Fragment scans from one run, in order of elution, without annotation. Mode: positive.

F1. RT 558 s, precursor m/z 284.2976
284.297 ... 7
202.064 ... 6
201.057 ... 100
173.060 ... 7
171.044 ... 16
151.104 ... 7
143.052 ... 22
135.046 ... 31
115.054 ... 12

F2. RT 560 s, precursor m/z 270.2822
270.283 ... 100
199.146 ... 6
171.119 ... 7
159.123 ... 8
145.097 ... 6
143.087 ... 10
142.080 ... 6
135.045 ... 8
119.088 ... 16
105.072 ... 5
93.070 ... 13

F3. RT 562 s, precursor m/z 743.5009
743.502 ... 100
683.524 ... 5
603.545 ... 5
600.515 ... 18
599.505 ... 22
586.420 ... 5
585.420 ... 9
338.273 ... 4
337.281 ... 8
306.280 ... 11
184.075 ... 24
133.091 ... 5

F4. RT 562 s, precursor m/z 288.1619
288.164 ... 6
286.150 ... 14
202.062 ... 17
201.057 ... 100
173.062 ... 10
171.047 ... 13
159.044 ... 10
144.053 ... 4
143.052 ... 19
138.088 ... 4
136.049 ... 9
135.046 ... 53
115.055 ... 21

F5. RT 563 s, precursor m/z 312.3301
312.329 ... 100
310.317 ... 3
270.280 ... 1
88.077 ... 15

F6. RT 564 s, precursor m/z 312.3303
312.330 ... 100
310.313 ... 9
242.286 ... 1
88.077 ... 10

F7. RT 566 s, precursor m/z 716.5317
577.518 ... 8
576.514 ... 43
575.511 ... 100
574.499 ... 6
573.497 ... 13
337.280 ... 4
313.276 ... 3
306.282 ... 6
282.284 ... 2
263.240 ... 4
239.242 ... 6
184.076 ... 4
137.135 ... 2
123.119 ... 3
109.103 ... 2
95.086 ... 2
85.103 ... 2

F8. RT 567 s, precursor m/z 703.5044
703.505 ... 100
701.475 ... 2
700.482 ... 4
699.985 ... 2
585.425 ... 5
313.304 ... 2
312.302 ... 3
311.301 ... 3
185.078 ... 4
184.076 ... 52

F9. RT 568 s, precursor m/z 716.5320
577.517 ... 8
576.516 ... 42
575.512 ... 100
574.498 ... 5
573.495 ... 12
337.280 ... 4
313.276 ... 3
306.282 ... 5
263.241 ... 5
239.242 ... 4
184.076 ... 3
137.133 ... 2
109.102 ... 2

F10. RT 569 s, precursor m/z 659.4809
659.480 ... 100
657.459 ... 2
656.453 ... 3
311.303 ... 3
184.075 ... 60
184.044 ... 2

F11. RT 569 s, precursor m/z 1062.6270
1062.625 ... 8
1044.613 ... 3
1027.609 ... 2
1026.607 ... 4
864.549 ... 3
846.538 ... 4
817.531 ... 9
816.528 ... 16
599.502 ... 9
598.499 ... 41
597.495 ... 100
466.138 ... 9
448.127 ... 4
430.116 ... 4
268.063 ... 3
250.051 ... 4
220.039 ... 14
152.072 ... 6

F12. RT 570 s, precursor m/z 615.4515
615.452 ... 100
558.019 ... 3
397.392 ... 5
329.248 ... 4
312.301 ... 3

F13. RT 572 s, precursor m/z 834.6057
817.600 ... 8
816.591 ... 15
574.498 ... 9
573.494 ... 27
494.490 ... 7
493.486 ... 32
492.483 ... 87
475.476 ... 7
474.472 ... 16
462.474 ... 9
282.281 ... 7
265.276 ... 8
264.272 ... 30
254.252 ... 13
237.243 ... 16
236.241 ... 100
224.241 ... 10
184.075 ... 17

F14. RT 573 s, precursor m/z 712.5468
694.533 ... 3
576.514 ... 22
575.511 ... 100
573.495 ... 4
532.479 ... 8
514.471 ... 3
337.279 ... 3
313.278 ... 3
306.284 ... 4
278.252 ... 5
263.241 ... 4
261.242 ... 5
260.241 ... 30
248.241 ... 4
243.212 ... 2
239.239 ... 5
231.213 ... 3
95.087 ... 3

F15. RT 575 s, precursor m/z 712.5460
576.515 ... 23
575.510 ... 100
574.494 ... 4
573.496 ... 9
532.479 ... 6
337.279 ... 4
313.278 ... 3
306.283 ... 5
278.251 ... 4
263.239 ... 6
261.243 ... 4
260.240 ... 18
239.240 ... 5
231.213 ... 2
109.103 ... 3

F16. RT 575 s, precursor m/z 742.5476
739.517 ... 4
696.470 ... 3
603.533 ... 5
602.535 ... 42
601.527 ... 100
600.518 ... 11
599.511 ... 23
598.497 ... 4
339.291 ... 4
338.284 ... 3
337.277 ... 11
308.293 ... 3
307.283 ... 8
306.282 ... 44
265.256 ... 5
263.240 ... 7
184.078 ... 4
121.101 ... 3

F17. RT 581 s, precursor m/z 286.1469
286.149 ... 16
284.299 ... 26
284.253 ... 3
202.061 ... 12
201.058 ... 100
201.016 ... 3
173.060 ... 11
172.049 ... 4
171.046 ... 22
159.043 ... 6
155.065 ... 3
151.099 ... 7
144.054 ... 4
143.051 ... 34
138.092 ... 6
136.048 ... 4
135.045 ... 59
115.055 ... 23

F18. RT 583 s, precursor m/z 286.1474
286.146 ... 19
284.296 ... 9
233.905 ... 3
228.894 ... 5
202.064 ... 13
201.056 ... 100
173.060 ... 7
171.046 ... 20
159.045 ... 6
144.055 ... 3
143.050 ... 28
138.094 ... 6
136.050 ... 3
135.046 ... 55
117.067 ... 3
115.057 ... 18
112.079 ... 3

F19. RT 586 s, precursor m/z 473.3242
473.326 ... 4
418.265 ... 6
417.261 ... 20
362.201 ... 27
361.197 ... 100
306.137 ... 9
305.134 ... 49
249.070 ... 17

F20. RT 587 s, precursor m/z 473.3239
473.326 ... 3
418.266 ... 5
417.260 ... 23
363.201 ... 4
362.201 ... 25
361.197 ... 100
306.135 ... 9
305.133 ... 58
250.071 ... 3
249.069 ... 23

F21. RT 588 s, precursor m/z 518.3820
473.320 ... 18
418.264 ... 21
417.262 ... 35
381.329 ... 6
362.198 ... 26
361.196 ... 100
306.136 ... 7
305.134 ... 34

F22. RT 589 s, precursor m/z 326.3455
326.345 ... 100
324.328 ... 3
285.298 ... 11
284.297 ... 42
266.284 ... 4
236.245 ... 3
184.075 ... 7
74.063 ... 4

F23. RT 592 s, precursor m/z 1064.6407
1064.642 ... 9
1046.631 ... 3
1028.620 ... 3
866.566 ... 3
848.554 ... 3
820.551 ... 3
819.547 ... 10
818.544 ... 19
601.517 ... 8
600.514 ... 42
599.511 ... 100
466.138 ... 8
448.125 ... 4
430.116 ... 3
268.061 ... 2
250.049 ... 4
220.039 ... 13
152.072 ... 5

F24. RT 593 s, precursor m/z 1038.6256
1038.624 ... 8
1020.615 ... 2
1002.600 ... 3
840.552 ... 2
822.542 ... 3
793.532 ... 10
792.527 ... 16
575.500 ... 8
574.498 ... 39
573.494 ... 100
466.138 ... 9
448.127 ... 4
430.116 ... 3
268.063 ... 2
250.050 ... 5
220.039 ... 13
152.072 ... 5

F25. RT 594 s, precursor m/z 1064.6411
1064.642 ... 7
1046.629 ... 2
1028.619 ... 3
866.564 ... 2
848.553 ... 3
819.546 ... 9
818.543 ... 18
601.517 ... 9
600.514 ... 41
599.510 ... 100
466.137 ... 7
448.126 ... 3
430.116 ... 3
268.060 ... 2
263.240 ... 3
250.049 ... 4
220.039 ... 14
152.072 ... 4

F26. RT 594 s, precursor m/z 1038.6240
1038.621 ... 8
1020.612 ... 2
1002.605 ... 2
840.550 ... 3
822.541 ... 3
794.536 ... 3
793.530 ... 9
792.527 ... 16
575.501 ... 7
574.498 ... 38
573.495 ... 100
466.137 ... 7
448.124 ... 3
430.117 ... 3
268.060 ... 3
250.049 ... 3
220.040 ... 15
152.072 ... 5

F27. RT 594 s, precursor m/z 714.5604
697.550 ... 5
696.548 ... 9
576.511 ... 6
575.510 ... 15
535.499 ... 9
534.494 ... 22
518.496 ... 7
517.488 ... 11
516.483 ... 25
505.487 ... 3
504.483 ... 6
280.267 ... 15
272.261 ... 6
263.258 ... 21
262.256 ... 100
250.255 ... 11
245.228 ... 4
233.228 ... 4

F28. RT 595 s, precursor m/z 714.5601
697.552 ... 3
696.549 ... 6
576.514 ... 3
575.510 ... 8
535.496 ... 6
534.493 ... 18
518.496 ... 5
517.485 ... 9
516.483 ... 23
504.485 ... 6
281.269 ... 2
280.266 ... 13
272.260 ... 6
263.258 ... 21
262.256 ... 100
250.255 ... 11
245.229 ... 4
233.228 ... 4

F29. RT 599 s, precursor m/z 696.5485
696.551 ... 9
638.457 ... 13
598.498 ... 9
597.494 ... 20
534.496 ... 5
518.497 ... 12
517.487 ... 5
516.483 ... 18
515.471 ... 5
514.463 ... 14
280.267 ... 9
264.270 ... 6
263.258 ... 22
262.256 ... 100
250.257 ... 15
245.229 ... 8
184.077 ... 6
146.983 ... 5

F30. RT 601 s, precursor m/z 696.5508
639.458 ... 14
638.455 ... 28
599.518 ... 13
598.500 ... 21
597.494 ... 52
518.501 ... 15
516.485 ... 18
515.471 ... 10
514.467 ... 35
280.268 ... 10
264.269 ... 23
263.258 ... 18
262.256 ... 100
261.224 ... 8
250.256 ... 10
236.240 ... 17
184.074 ... 15
146.983 ... 10

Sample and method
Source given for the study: food metagenome
MS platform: maXis
Preparation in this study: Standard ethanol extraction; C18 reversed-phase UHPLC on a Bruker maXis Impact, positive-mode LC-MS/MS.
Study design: Untargeted metabolomics of diverse complex food samples, including condiments, sauces, spices and sweeteners, extracted with ethanol. The study is a survey of food chemistry with no designed group comparison.
Sample: method: C18 RP-UHPLC, positive mode, maXis Impact; extract: ethanol; material: foal milk replacer
Data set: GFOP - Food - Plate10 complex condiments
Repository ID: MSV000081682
